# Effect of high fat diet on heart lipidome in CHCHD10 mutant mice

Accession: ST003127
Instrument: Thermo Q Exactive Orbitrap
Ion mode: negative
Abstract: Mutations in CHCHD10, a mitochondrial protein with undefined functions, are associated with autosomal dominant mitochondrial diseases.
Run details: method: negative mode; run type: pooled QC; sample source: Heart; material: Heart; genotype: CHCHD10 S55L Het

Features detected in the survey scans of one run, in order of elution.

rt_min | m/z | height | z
11.94 | 605.466 | 9.5e4 | -
11.96 | 604.462 | 2.6e5 | -
11.97 | 950.525 | 9.2e4 | 1
11.99 | 949.522 | 1.7e5 | -
12.04 | 819.520 | 1.6e5 | 1
12.10 | 881.518 | 1.0e5 | -
12.13 | 880.515 | 1.7e5 | -
12.15 | 803.198 | 9.0e4 | -
12.17 | 905.520 | 2.0e5 | 1
12.24 | 837.491 | 6.1e5 | 1
12.24 | 854.479 | 2.9e5 | 1
12.24 | 827.462 | 1.3e5 | 1
12.26 | 889.462 | 9.7e4 | 1
12.26 | 922.468 | 9.2e4 | -
12.26 | 973.465 | 8.6e4 | 1
12.26 | 905.478 | 1.8e5 | 1
12.26 | 899.461 | 8.3e4 | -
12.41 | 843.519 | 3.2e5 | -
12.41 | 846.588 | 1.5e5 | 1
12.43 | 844.523 | 1.7e5 | -
12.45 | 574.451 | 1.0e5 | -
12.49 | 852.480 | 3.2e5 | -
12.50 | 937.458 | 8.3e4 | -
12.51 | 853.485 | 1.5e5 | -
12.51 | 920.468 | 1.5e5 | -
12.52 | 915.479 | 1.3e5 | -
12.54 | 833.508 | 8.3e4 | 1
12.57 | 869.535 | 2.3e5 | 1
12.60 | 872.546 | 2.7e5 | 1
12.65 | 384.192 | 1.0e5 | 1
12.66 | 666.454 | 9.9e4 | -
12.67 | 650.459 | 1.5e5 | 1
12.67 | 459.144 | 1.4e5 | -
12.68 | 383.190 | 5.5e5 | -
12.68 | 402.163 | 4.9e5 | 1
12.68 | 461.145 | 2.2e5 | 1
12.68 | 455.146 | 1.4e5 | 1
12.68 | 950.511 | 1.1e5 | 1
12.69 | 458.145 | 1.4e5 | -
12.69 | 538.185 | 9.0e4 | -
12.70 | 856.514 | 2.6e5 | -
12.70 | 470.198 | 1.5e5 | -
12.70 | 870.587 | 1.2e5 | -
12.70 | 460.146 | 1.0e5 | -
12.70 | 634.881 | 8.5e4 | -
12.70 | 618.477 | 3.6e5 | 1
12.70 | 949.507 | 2.0e5 | -
12.70 | 312.172 | 8.6e4 | -
12.71 | 817.503 | 1.1e5 | -
12.73 | 283.264 | 2.8e5 | -
12.75 | 806.535 | 1.0e5 | -
12.75 | 650.950 | 8.3e4 | -
12.79 | 1370.780 | 3.4e5 | -
12.79 | 574.451 | 1.4e5 | 1
12.79 | 1372.787 | 1.4e5 | 1
12.79 | 793.503 | 8.9e4 | -
12.79 | 822.529 | 8.8e4 | -
12.81 | 1371.783 | 2.3e5 | -
12.82 | 795.519 | 3.5e5 | 1
12.83 | 855.505 | 1.3e5 | -
12.84 | 846.588 | 1.2e5 | -
12.94 | 772.514 | 9.6e4 | -
12.94 | 806.499 | 4.8e5 | -
12.96 | 807.502 | 2.4e5 | -
13.01 | 922.561 | 8.8e5 | 1
13.01 | 990.549 | 1.3e5 | -
13.01 | 939.551 | 8.4e4 | 1
13.03 | 887.507 | 1.4e5 | 1
13.04 | 821.525 | 2.0e5 | -
13.04 | 857.519 | 7.4e5 | 1
13.05 | 927.530 | 9.2e4 | -
13.06 | 859.526 | 1.2e5 | -
13.07 | 925.522 | 5.2e5 | -
13.08 | 717.472 | 9.5e4 | -
13.11 | 846.538 | 9.1e4 | -
13.13 | 926.526 | 2.8e5 | -
13.13 | 845.535 | 1.6e5 | -
13.13 | 947.504 | 1.2e5 | 1
13.13 | 1167.701 | 5.2e5 | 1
13.16 | 1235.688 | 1.1e5 | -
13.19 | 633.408 | 1.5e5 | -
13.19 | 660.427 | 3.2e5 | 1
13.21 | 1236.687 | 1.0e5 | -
13.21 | 849.549 | 4.2e5 | -
13.21 | 798.530 | 1.7e5 | 1
13.21 | 643.437 | 1.4e5 | 1
13.23 | 907.536 | 1.6e5 | 1
13.24 | 848.545 | 7.3e5 | -
13.24 | 850.553 | 1.1e5 | -
13.24 | 617.421 | 1.1e5 | -
13.24 | 634.411 | 3.5e5 | 1
13.24 | 1219.693 | 2.0e5 | 1
13.25 | 1152.710 | 7.2e5 | -
13.25 | 1154.716 | 8.4e4 | 1
13.26 | 925.477 | 1.2e5 | 2
13.26 | 916.533 | 1.2e5 | -
13.26 | 607.392 | 1.2e5 | -
13.26 | 865.536 | 8.3e4 | 1
13.28 | 1153.713 | 3.2e5 | -
13.30 | 869.535 | 1.5e5 | 1
